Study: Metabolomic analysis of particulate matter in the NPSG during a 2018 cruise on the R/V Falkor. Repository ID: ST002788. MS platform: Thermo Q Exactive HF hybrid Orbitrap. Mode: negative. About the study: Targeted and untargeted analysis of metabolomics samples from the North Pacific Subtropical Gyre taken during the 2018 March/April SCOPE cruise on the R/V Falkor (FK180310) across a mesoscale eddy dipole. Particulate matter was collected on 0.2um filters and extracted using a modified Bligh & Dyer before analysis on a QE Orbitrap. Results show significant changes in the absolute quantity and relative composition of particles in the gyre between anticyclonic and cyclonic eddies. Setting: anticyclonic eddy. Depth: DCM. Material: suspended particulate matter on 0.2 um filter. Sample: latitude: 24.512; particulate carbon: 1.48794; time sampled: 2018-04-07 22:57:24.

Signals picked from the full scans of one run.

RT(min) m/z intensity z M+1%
11.36 138.066 1.4e5 - -
11.36 198.078 1.4e5 - -
11.36 117.003 1.3e5 - -
11.36 96.911 1.3e5 - -
11.36 221.066 1.1e5 - -
11.38 60.974 1.4e5 - -
11.38 245.103 8.2e4 - -
11.41 146.071 1.3e5 - -
11.41 217.108 1.2e5 - -
11.44 256.947 1.1e5 - -
11.45 135.982 1.0e5 - -
11.48 61.036 2.2e5 - -
11.48 77.053 1.9e5 - -
11.50 60.947 2.8e5 - -
11.50 172.976 2.0e5 - -
11.50 60.957 1.9e5 - -
11.50 83.049 1.3e5 - -
11.50 63.999 1.2e5 - -
11.51 60.967 6.3e5 - -
11.54 61.009 1.7e5 - -
11.54 61.010 1.6e5 - -
11.54 227.201 7.7e4 - -
11.56 60.869 5.5e5 - -
11.56 68.013 3.9e5 - -
11.56 206.952 3.1e5 - -
11.56 192.972 2.6e5 - -
11.56 61.027 2.5e5 - -
11.56 149.046 1.5e5 - -
11.56 61.006 1.2e5 - -
11.56 93.008 1.1e5 - -
11.56 233.103 1.1e5 - -
11.56 80.011 9.9e4 - -
11.57 92.024 4.6e5 - -
11.57 124.051 1.7e5 - -
11.57 110.035 1.6e5 - -
11.57 172.062 1.5e5 - -
11.57 560.876 1.3e5 - -
11.57 162.066 1.2e5 - -
11.59 256.947 1.2e5 - -
11.59 135.944 1.0e5 - -
11.59 128.034 9.1e4 - -
11.59 113.060 8.4e4 - -
11.60 191.975 2.5e5 - -
11.60 60.974 1.6e5 - -
11.60 148.032 1.2e5 - -
11.62 171.015 3.0e5 - -
11.63 61.004 1.6e5 - -
11.65 94.963 1.2e5 - -
11.65 237.124 9.6e4 - -
11.67 96.911 1.3e5 - -
11.67 208.949 1.0e5 - -
11.67 198.956 9.6e4 - -
11.68 81.045 3.5e5 - -
11.68 133.051 2.4e5 - -
11.68 147.067 2.3e5 - -
11.68 173.082 1.8e5 - -
11.68 189.077 1.7e5 - -
11.68 149.046 1.6e5 - -
11.68 138.066 1.6e5 - -
11.71 66.009 3.8e5 - -
11.71 101.023 2.7e5 - -
11.71 65.997 2.2e5 - -
11.71 110.035 2.1e5 - -
11.71 162.066 1.9e5 - -
11.71 93.008 1.7e5 - -
11.71 198.078 1.4e5 - -
11.71 193.973 8.8e4 - -
11.71 94.029 8.5e4 - -
11.73 130.040 3.3e5 - -
11.73 168.004 9.6e4 - -
11.74 134.035 3.3e5 - -
11.74 121.051 3.1e5 - -
11.74 120.056 3.0e5 - -
11.74 60.957 2.0e5 - -
11.74 144.056 1.6e5 - -
11.76 96.008 1.4e5 - -
11.76 213.073 9.8e4 - -
11.79 207.953 9.4e4 - -
11.80 61.003 2.9e5 - -
11.80 61.027 2.2e5 - -
11.80 74.024 1.5e5 - -
11.80 174.940 1.2e5 - -
11.80 273.135 1.1e5 - -
11.80 117.055 1.0e5 - -
11.80 271.119 8.7e4 - -
11.82 256.947 1.3e5 - -
11.82 245.103 1.1e5 - -
11.83 96.959 8.0e4 - -
11.85 140.965 3.8e5 - -
11.85 101.034 1.5e5 - -
11.86 65.013 5.1e5 - -
11.86 68.013 3.7e5 - -
11.86 138.066 1.5e5 - -
11.86 201.077 1.3e5 - -
11.86 121.040 1.3e5 - -
11.86 128.034 1.0e5 - -
11.86 263.114 9.2e4 - -
11.86 293.176 8.6e4 - -
11.91 61.009 1.2e5 - -
11.92 168.004 8.7e4 - -
11.94 117.003 1.1e5 - -
11.95 157.051 3.4e5 - -
11.95 130.040 3.3e5 - -
11.95 144.056 1.4e5 - -
11.97 118.040 2.6e5 - -
11.97 90.009 1.9e5 - -
11.97 61.037 1.3e5 - -
11.97 135.982 1.2e5 - -
11.98 185.154 1.1e5 - -
11.98 111.044 8.7e4 - -
12.00 83.993 1.4e5 - -
12.01 60.957 2.8e5 - -
12.01 208.950 1.3e5 - -
12.03 61.027 2.9e5 - -
12.03 217.108 1.2e5 - -
12.03 135.944 1.1e5 - -
12.03 128.034 9.6e4 - -
12.03 108.936 9.3e4 - -
12.04 173.008 2.5e5 - -
12.06 60.869 5.7e5 - -
12.06 165.019 5.0e5 - -
12.06 61.009 1.2e5 - -
12.07 110.035 2.3e5 - -
12.07 61.003 2.1e5 - -
12.07 237.124 9.5e4 - -
12.09 201.113 9.2e4 - -
12.09 113.060 7.5e4 - -
12.10 214.070 3.9e5 - -
12.10 147.067 1.6e5 - -
12.12 114.019 1.4e5 - -
12.13 68.013 6.9e5 - -
12.13 92.024 6.0e5 - -
12.13 65.013 5.7e5 - -
12.13 131.035 4.9e5 - -
12.13 60.967 4.5e5 - -
12.13 82.029 4.5e5 - -
12.13 82.040 4.4e5 - -
12.13 122.035 4.1e5 - -
12.13 150.066 3.9e5 - -
12.13 86.024 3.4e5 - -
12.13 107.024 3.2e5 - -
12.13 98.024 3.0e5 - -
12.13 96.911 1.8e5 - -
12.13 125.035 1.6e5 - -
12.13 162.067 1.5e5 - -
12.13 121.040 1.4e5 - -
12.13 96.056 1.2e5 - -
12.13 111.019 1.1e5 - -
12.13 273.135 1.0e5 - -
12.13 160.979 9.9e4 - -
12.15 61.017 4.7e5 - -
12.15 89.023 1.8e5 - -
12.15 115.003 1.4e5 - -
12.15 132.867 8.8e4 - -
12.16 61.027 2.5e5 - -
12.16 116.933 1.6e5 - -
12.21 560.876 1.0e5 - -
12.21 117.055 8.9e4 - -
12.22 94.963 1.5e5 - -
12.24 61.002 5.4e5 - -
12.24 184.007 8.2e4 - -
12.24 111.044 7.2e4 - -
12.25 133.013 3.8e5 - -
12.27 339.904 3.5e5 - -
12.27 155.070 1.0e5 - -
12.28 185.082 2.3e5 - -
12.28 63.999 1.3e5 - -
12.28 193.973 8.7e4 - -
12.30 256.947 1.2e5 - -
12.32 96.008 8.6e4 - -
12.33 231.087 1.3e5 - -
12.35 157.086 1.4e5 - -
12.36 61.009 1.8e5 - -
12.38 60.869 5.9e5 - -
12.38 61.036 1.4e5 - -
12.39 92.024 3.2e5 - -
12.39 118.040 3.1e5 - -
12.39 122.035 3.0e5 - -
12.39 157.051 2.5e5 - -
12.39 138.066 1.8e5 - -
12.39 90.009 1.5e5 - -
12.39 162.066 1.4e5 - -
12.39 112.998 7.9e4 - -
12.41 82.029 3.8e5 - -
12.41 65.013 3.5e5 - -
12.41 82.040 2.9e5 - -
12.41 65.997 2.1e5 - -
12.41 108.019 1.3e5 - -
12.41 237.124 9.0e4 - -
12.41 233.103 8.6e4 - -
12.41 149.046 7.6e4 - -
12.42 61.017 4.7e5 - -
12.42 60.957 2.2e5 - -
12.42 208.950 1.2e5 - -
12.42 96.911 1.2e5 - -
12.44 186.078 1.4e5 - -
12.44 160.051 8.5e4 - -
12.45 145.051 5.0e5 - -
12.45 147.067 1.6e5 - -
12.45 99.019 1.5e5 - -
